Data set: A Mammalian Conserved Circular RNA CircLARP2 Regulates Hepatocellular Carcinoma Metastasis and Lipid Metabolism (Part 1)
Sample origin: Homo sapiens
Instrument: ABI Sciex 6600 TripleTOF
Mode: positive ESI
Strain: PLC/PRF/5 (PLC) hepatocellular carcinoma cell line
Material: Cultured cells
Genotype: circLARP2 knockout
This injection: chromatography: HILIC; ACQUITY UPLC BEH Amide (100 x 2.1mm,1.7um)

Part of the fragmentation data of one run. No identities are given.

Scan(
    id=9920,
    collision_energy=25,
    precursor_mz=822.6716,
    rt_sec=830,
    ms2={184.0729: 100, 822.6755: 5}
)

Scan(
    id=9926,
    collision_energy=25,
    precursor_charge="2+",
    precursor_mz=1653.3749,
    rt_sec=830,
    ms2={837.6790: 100, 838.6827: 82, 778.6060: 75, 779.6096: 55, 654.6143: 40, 655.6179: 27, 86.0968: 16, 1653.3750: 12, 198.0886: 6, 146.9815: 4, 839.6859: 4}
)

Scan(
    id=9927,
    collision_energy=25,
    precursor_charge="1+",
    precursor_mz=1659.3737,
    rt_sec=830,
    ms2={184.0729: 100, 844.6774: 8, 815.6985: 4, 86.0968: 4}
)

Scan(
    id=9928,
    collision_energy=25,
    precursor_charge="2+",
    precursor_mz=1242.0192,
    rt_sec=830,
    ms2={834.6719: 100, 1242.0134: 59, 835.1724: 56, 977.6376: 28, 805.1350: 22, 632.6329: 21, 104.1072: 17, 86.0968: 14, 518.8593: 13, 614.6222: 13, 198.0886: 12, 805.6360: 10, 184.0730: 10, 978.6414: 7}
)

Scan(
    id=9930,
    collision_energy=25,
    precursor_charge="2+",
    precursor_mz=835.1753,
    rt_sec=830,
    ms2={835.1730: 100, 977.6378: 36, 632.6324: 27, 614.6223: 27, 805.6362: 26, 978.6399: 20, 805.1353: 17, 86.0968: 17, 633.6360: 13, 518.8596: 13, 615.6253: 12, 184.0729: 10, 806.1364: 10, 392.3878: 9}
)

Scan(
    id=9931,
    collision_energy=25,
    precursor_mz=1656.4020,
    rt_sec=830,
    ms2={184.0729: 100, 86.0968: 6, 839.6865: 5, 815.6985: 5, 841.7090: 4, 838.6841: 4}
)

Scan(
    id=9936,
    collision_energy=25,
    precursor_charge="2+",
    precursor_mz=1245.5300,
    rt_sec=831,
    ms2={837.6796: 100, 778.6064: 81, 838.6832: 52, 654.6144: 50, 779.6099: 38, 655.6179: 22, 86.0968: 14, 839.6854: 7, 146.9815: 5, 780.6127: 4}
)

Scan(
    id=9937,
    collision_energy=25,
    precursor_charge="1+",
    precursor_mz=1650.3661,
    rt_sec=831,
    ms2={835.1731: 100, 198.0885: 65, 834.6724: 63, 184.0729: 62, 104.1071: 54, 86.0968: 53, 835.6739: 51, 977.6376: 41, 1242.5135: 40, 1243.0175: 37, 632.6326: 33, 614.6221: 32, 978.6408: 26, 805.6363: 26}
)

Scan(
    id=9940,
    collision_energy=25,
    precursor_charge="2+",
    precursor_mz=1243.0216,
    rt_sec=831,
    ms2={835.1733: 100, 1243.0138: 80, 835.6739: 59, 834.6732: 40, 977.6372: 23, 104.1072: 22, 805.6364: 21, 632.6324: 20, 86.0968: 20, 978.6403: 19, 198.0886: 15, 184.0730: 15, 614.6218: 15, 633.6359: 13}
)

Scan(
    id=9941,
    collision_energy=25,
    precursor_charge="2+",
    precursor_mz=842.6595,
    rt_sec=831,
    ms2={184.0729: 100, 185.0765: 10}
)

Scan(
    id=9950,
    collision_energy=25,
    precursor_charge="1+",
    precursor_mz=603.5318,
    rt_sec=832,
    ms2={603.5308: 100, 95.0857: 2, 265.2510: 2, 81.0703: 2, 83.0860: 2, 97.1015: 2, 109.1014: 1, 121.1010: 1, 135.1165: 1, 252.2673: 1, 247.2409: 1, 253.2715: 1, 149.1323: 1, 111.1169: 1}
)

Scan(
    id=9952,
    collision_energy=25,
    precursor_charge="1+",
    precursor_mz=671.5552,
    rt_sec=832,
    ms2={671.5543: 100, 339.2885: 1, 361.2709: 1, 367.3216: 1, 389.3004: 1}
)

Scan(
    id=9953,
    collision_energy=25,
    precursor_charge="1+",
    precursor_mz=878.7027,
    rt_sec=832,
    ms2={184.0729: 100, 878.6993: 7, 86.0967: 4}
)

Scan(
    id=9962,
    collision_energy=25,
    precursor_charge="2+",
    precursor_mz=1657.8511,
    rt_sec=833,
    ms2={184.0729: 100, 438.0605: 9, 185.0765: 6, 86.0968: 5, 815.6984: 5, 104.1072: 5}
)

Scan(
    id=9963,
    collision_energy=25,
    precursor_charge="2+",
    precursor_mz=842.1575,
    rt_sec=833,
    ms2={184.0729: 100}
)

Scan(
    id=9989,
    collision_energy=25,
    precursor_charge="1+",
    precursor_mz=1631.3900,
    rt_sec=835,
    ms2={184.0729: 100, 185.0766: 6, 816.7014: 5, 815.6988: 4}
)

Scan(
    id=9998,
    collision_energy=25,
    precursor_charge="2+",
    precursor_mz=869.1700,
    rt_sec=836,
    ms2={184.0729: 100, 899.6500: 52, 900.6536: 41, 778.6064: 32, 837.6799: 27, 654.6154: 25, 86.0967: 20, 779.6111: 20, 838.6832: 19, 146.9815: 18, 809.5931: 15, 104.1071: 15, 685.6007: 15, 655.6182: 13}
)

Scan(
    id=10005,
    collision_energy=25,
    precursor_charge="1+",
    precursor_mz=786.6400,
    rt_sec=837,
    ms2={184.0729: 100, 645.6168: 7}
)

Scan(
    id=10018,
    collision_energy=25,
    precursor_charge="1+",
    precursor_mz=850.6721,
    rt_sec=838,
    ms2={850.6710: 100, 184.0730: 17, 791.5930: 10, 164.0082: 4, 146.9816: 4, 667.6072: 3, 709.6097: 3, 86.0969: 3, 645.6190: 2, 782.5645: 2, 577.5167: 2, 807.5869: 2, 120.9661: 2, 687.6252: 2}
)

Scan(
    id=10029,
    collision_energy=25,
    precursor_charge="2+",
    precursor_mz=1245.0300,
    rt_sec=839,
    ms2={837.6797: 100, 778.6069: 81, 654.6154: 49, 838.6835: 48, 779.6098: 39, 655.6179: 21, 86.0969: 15, 146.9812: 6, 104.1071: 6, 839.6858: 6}
)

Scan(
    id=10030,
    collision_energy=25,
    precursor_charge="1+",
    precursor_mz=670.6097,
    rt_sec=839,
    ms2={670.6089: 100}
)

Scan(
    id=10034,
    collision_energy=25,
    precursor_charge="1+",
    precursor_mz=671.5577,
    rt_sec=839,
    ms2={671.6186: 100}
)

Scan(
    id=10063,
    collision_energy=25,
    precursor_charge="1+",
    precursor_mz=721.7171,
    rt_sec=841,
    ms2={184.0730: 100, 264.2682: 75, 630.6169: 30, 185.0765: 17, 282.2781: 11, 612.6048: 7, 252.2688: 6}
)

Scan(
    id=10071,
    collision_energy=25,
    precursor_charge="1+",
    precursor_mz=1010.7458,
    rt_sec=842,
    ms2={1010.7451: 100, 848.6935: 1}
)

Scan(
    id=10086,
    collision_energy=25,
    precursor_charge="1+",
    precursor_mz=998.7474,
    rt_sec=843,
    ms2={998.7440: 100, 836.6921: 1}
)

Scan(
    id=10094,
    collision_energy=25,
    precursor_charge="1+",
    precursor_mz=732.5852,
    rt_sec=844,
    ms2={184.0729: 100, 430.3347: 36, 448.3453: 32, 732.5782: 13}
)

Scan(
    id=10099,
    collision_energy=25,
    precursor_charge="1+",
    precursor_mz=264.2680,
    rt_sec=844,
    ms2={264.2680: 100, 82.0656: 1}
)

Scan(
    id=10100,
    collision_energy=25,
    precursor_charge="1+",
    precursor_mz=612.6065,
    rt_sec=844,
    ms2={264.2679: 100, 612.6064: 13}
)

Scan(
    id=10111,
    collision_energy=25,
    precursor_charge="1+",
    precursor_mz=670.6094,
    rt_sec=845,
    ms2={670.6089: 100}
)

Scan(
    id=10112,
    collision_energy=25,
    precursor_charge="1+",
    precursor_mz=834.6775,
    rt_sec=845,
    ms2={834.6766: 100}
)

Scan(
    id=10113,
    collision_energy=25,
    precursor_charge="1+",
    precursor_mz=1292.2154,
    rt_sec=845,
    ms2={670.6094: 100, 644.5940: 54}
)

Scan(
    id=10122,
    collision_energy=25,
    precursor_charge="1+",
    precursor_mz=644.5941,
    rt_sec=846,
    ms2={644.5933: 100}
)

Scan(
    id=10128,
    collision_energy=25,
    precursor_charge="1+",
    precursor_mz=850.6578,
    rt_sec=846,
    ms2={850.6509: 100, 184.0730: 9, 164.0080: 5, 709.6094: 5, 120.9660: 2, 791.5938: 2, 807.5853: 2, 687.6259: 2, 146.9817: 1, 577.5173: 1, 492.3695: 1, 86.0968: 1, 551.5065: 1, 667.6077: 1}
)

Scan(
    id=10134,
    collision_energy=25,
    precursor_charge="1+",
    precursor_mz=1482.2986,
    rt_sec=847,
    ms2={834.6769: 100}
)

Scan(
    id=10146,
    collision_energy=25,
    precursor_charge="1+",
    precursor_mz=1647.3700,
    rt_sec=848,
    ms2={835.6801: 100, 834.6771: 99}
)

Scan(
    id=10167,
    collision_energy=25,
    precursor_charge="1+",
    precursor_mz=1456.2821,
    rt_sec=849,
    ms2={834.6770: 100}
)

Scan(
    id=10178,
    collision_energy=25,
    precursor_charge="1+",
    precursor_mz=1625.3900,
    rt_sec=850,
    ms2={264.2680: 100, 632.6328: 24, 794.6848: 23, 795.6885: 23, 265.2716: 22, 633.6362: 19, 614.6224: 11, 282.2787: 10, 615.6258: 9, 252.2681: 7}
)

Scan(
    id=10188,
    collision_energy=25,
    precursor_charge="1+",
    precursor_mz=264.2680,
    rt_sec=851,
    ms2={264.2680: 100, 82.0657: 1}
)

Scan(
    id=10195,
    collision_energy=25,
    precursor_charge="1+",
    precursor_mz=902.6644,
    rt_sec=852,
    ms2={834.6777: 100, 902.6771: 43, 184.0730: 26, 843.6227: 23, 856.6482: 13, 165.0008: 13, 146.9816: 9, 719.6341: 7, 86.0968: 7, 603.5331: 4}
)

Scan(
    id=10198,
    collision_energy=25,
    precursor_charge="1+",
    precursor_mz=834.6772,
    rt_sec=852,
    ms2={834.6771: 100}
)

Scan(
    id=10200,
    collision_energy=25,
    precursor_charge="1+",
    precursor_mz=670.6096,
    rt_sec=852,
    ms2={670.6091: 100}
)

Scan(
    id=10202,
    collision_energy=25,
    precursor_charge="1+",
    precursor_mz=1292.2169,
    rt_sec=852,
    ms2={670.6094: 100, 644.5939: 67, 184.0731: 4}
)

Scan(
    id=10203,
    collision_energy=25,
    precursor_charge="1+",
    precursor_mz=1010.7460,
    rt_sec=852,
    ms2={1010.7447: 100, 848.6920: 1}
)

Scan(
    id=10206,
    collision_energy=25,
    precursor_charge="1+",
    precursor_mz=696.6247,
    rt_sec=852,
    ms2={696.6249: 100, 678.6808: 2}
)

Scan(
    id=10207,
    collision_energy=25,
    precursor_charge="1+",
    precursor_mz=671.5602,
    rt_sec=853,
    ms2={671.6151: 100}
)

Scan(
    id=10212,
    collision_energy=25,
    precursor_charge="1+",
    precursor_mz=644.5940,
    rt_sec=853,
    ms2={644.5933: 100}
)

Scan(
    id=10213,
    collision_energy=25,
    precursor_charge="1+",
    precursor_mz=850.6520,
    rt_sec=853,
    ms2={850.6519: 100, 791.5906: 9, 184.0730: 6, 146.9816: 5, 86.0968: 2, 279.2679: 1, 667.6022: 1, 645.6227: 1, 492.3722: 1, 164.0080: 1}
)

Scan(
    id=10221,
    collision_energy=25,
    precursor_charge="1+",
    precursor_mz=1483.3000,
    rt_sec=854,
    ms2={835.6806: 100, 834.6777: 92}
)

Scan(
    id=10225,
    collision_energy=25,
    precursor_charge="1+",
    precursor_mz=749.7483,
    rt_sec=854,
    ms2={102.1279: 100, 184.0730: 62, 185.0766: 12}
)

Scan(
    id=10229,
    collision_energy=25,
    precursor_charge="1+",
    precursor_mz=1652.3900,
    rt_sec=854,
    ms2={839.6956: 100, 780.6230: 91, 840.7002: 90, 781.6252: 72, 656.6307: 51, 657.6332: 40, 86.0967: 23, 146.9814: 21, 184.0728: 7, 837.6757: 6, 838.6808: 5, 655.6163: 5, 834.6755: 4, 778.6078: 4}
)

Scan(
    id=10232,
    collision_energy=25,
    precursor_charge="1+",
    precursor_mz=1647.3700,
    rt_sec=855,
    ms2={834.6776: 100, 835.6807: 98, 184.0730: 11}
)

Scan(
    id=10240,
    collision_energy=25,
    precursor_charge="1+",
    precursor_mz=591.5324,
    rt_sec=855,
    ms2={591.5310: 100, 95.0857: 2, 83.0857: 1, 109.1011: 1, 261.2230: 1, 313.2737: 1, 97.1015: 1, 135.1170: 1, 81.0702: 1, 111.1166: 1, 121.1010: 1, 85.1016: 1}
)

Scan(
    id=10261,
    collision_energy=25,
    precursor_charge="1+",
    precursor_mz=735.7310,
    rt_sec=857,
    ms2={88.1124: 100, 184.0730: 64, 185.0765: 13, 262.2530: 5}
)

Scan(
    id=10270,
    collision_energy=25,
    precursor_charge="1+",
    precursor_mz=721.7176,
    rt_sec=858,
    ms2={184.0730: 100, 262.2523: 26, 185.0762: 17, 630.6141: 11, 146.9812: 4}
)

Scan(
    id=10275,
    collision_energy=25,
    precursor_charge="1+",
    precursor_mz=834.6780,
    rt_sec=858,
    ms2={834.6772: 100, 184.0731: 2}
)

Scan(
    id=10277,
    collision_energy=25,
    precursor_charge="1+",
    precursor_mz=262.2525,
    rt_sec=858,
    ms2={262.2523: 100, 82.0656: 2}
)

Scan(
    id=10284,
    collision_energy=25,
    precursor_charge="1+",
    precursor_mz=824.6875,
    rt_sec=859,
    ms2={184.0729: 100, 765.5806: 14, 146.9815: 8, 86.0968: 7, 164.0078: 5, 683.5927: 5, 641.5967: 4}
)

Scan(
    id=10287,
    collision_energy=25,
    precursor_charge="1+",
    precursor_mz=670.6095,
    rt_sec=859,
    ms2={670.6093: 100}
)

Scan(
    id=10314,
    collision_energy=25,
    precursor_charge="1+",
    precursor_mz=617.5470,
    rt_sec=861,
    ms2={617.5464: 100, 81.0705: 1, 265.2724: 1, 264.2682: 1, 109.1015: 1, 97.1017: 1, 83.0859: 1}
)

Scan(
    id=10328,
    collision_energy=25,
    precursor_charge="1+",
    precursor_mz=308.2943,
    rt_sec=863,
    ms2={308.2940: 100, 90.9770: 2}
)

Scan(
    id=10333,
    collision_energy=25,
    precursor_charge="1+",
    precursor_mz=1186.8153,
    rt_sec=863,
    ms2={1186.8138: 100, 1024.7614: 10}
)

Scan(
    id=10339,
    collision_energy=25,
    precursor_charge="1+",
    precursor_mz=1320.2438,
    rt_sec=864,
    ms2={670.6096: 100, 672.6248: 84, 671.6149: 16}
)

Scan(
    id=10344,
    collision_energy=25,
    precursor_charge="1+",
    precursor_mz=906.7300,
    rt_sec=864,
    ms2={184.0729: 100, 355.0692: 11, 359.0277: 11, 146.9814: 9, 723.6245: 8, 429.0876: 8, 239.0945: 8, 299.0612: 7, 86.0968: 7, 847.6175: 7}
)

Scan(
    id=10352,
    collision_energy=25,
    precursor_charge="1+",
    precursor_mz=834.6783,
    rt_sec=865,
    ms2={834.6774: 100, 184.0730: 4, 747.4912: 1, 186.0778: 1, 185.0767: 1}
)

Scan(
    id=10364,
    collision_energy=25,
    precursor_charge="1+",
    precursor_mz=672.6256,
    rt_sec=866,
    ms2={672.6246: 100}
)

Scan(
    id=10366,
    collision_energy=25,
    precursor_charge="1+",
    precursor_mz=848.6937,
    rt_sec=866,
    ms2={848.6920: 100, 184.0731: 2}
)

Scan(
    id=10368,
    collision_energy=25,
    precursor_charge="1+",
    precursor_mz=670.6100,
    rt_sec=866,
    ms2={670.6091: 100}
)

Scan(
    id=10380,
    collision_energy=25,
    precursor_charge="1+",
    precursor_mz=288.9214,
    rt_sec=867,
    ms2={90.9769: 100, 220.9340: 56}
)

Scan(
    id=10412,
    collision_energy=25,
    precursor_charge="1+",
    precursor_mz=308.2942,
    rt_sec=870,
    ms2={308.2940: 100, 90.9770: 2, 291.1953: 1}
)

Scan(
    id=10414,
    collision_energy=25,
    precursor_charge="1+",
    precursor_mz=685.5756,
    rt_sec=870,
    ms2={359.0282: 100, 360.0283: 87, 430.0885: 68}
)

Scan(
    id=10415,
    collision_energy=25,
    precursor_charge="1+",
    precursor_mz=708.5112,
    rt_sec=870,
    ms2={607.3899: 100, 551.3278: 96, 495.2649: 78, 663.4525: 76, 422.3294: 24, 184.0729: 23, 409.3290: 8, 264.2675: 8, 404.3185: 7, 439.2016: 7, 185.0756: 7, 265.2718: 7, 645.6353: 5, 551.4229: 5}
)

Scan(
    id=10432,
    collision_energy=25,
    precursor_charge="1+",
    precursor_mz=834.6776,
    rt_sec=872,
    ms2={834.6778: 100, 184.0730: 8, 791.5903: 3, 292.2992: 3, 164.0079: 3, 306.3148: 2, 185.0768: 2, 747.4882: 2, 186.0773: 1, 120.9661: 1, 278.2842: 1, 146.9816: 1, 693.6188: 1, 654.6431: 1}
)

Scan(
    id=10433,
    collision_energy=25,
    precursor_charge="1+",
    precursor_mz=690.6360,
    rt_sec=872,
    ms2={690.6361: 100, 184.0730: 5, 322.2744: 1}
)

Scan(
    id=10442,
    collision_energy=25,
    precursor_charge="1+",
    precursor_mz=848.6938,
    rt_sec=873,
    ms2={848.6924: 100, 184.0730: 4}
)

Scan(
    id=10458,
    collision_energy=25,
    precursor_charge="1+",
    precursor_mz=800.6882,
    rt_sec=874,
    ms2={184.0729: 100, 800.6843: 5}
)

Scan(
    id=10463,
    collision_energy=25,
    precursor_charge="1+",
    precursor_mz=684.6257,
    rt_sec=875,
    ms2={684.6251: 100, 359.0291: 1}
)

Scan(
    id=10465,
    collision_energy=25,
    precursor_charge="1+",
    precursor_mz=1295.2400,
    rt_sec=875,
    ms2={659.6130: 100, 658.6095: 99}
)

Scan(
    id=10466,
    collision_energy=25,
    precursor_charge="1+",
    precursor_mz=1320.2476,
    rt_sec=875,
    ms2={684.6250: 100, 658.6095: 57}
)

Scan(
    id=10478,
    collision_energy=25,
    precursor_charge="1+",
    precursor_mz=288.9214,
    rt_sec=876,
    ms2={90.9770: 100, 220.9341: 61}
)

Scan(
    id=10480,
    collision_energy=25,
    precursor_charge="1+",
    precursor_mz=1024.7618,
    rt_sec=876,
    ms2={1024.7609: 100, 862.7073: 1}
)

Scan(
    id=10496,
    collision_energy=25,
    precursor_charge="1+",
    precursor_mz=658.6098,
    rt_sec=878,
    ms2={658.6089: 100}
)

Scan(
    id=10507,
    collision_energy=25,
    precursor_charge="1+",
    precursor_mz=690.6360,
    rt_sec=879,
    ms2={690.6354: 100, 184.0730: 6, 549.4871: 1}
)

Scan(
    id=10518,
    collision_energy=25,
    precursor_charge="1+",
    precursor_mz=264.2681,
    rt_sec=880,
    ms2={264.2679: 100, 82.0655: 1}
)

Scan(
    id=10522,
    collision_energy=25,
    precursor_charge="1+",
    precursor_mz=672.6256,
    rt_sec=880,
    ms2={672.6251: 100}
)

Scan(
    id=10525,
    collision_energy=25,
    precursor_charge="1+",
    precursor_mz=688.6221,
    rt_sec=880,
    ms2={688.6201: 100, 133.0854: 1}
)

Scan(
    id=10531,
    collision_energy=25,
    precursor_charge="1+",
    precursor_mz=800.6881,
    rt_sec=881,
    ms2={184.0729: 100, 800.6876: 5}
)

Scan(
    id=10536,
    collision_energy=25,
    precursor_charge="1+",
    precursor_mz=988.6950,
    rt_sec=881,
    ms2={920.7058: 100, 737.6403: 54, 861.6321: 46, 146.9815: 44, 715.6587: 15, 86.0968: 15, 184.0731: 10, 282.2784: 8, 292.2995: 4}
)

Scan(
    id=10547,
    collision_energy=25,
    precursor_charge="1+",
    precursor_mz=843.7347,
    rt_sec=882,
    ms2={184.0729: 100}
)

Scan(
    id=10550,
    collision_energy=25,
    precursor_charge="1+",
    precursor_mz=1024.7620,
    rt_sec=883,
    ms2={1024.7611: 100, 862.7098: 1}
)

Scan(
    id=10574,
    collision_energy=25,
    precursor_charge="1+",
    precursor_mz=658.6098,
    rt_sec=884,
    ms2={658.6088: 100}
)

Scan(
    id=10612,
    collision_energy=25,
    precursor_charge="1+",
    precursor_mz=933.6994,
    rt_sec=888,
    ms2={806.6382: 100, 865.7111: 95, 682.6458: 87, 184.0728: 34, 933.6956: 22, 86.0968: 18, 146.9814: 12, 292.0398: 8, 274.0292: 5, 652.6356: 5, 104.1073: 4}
)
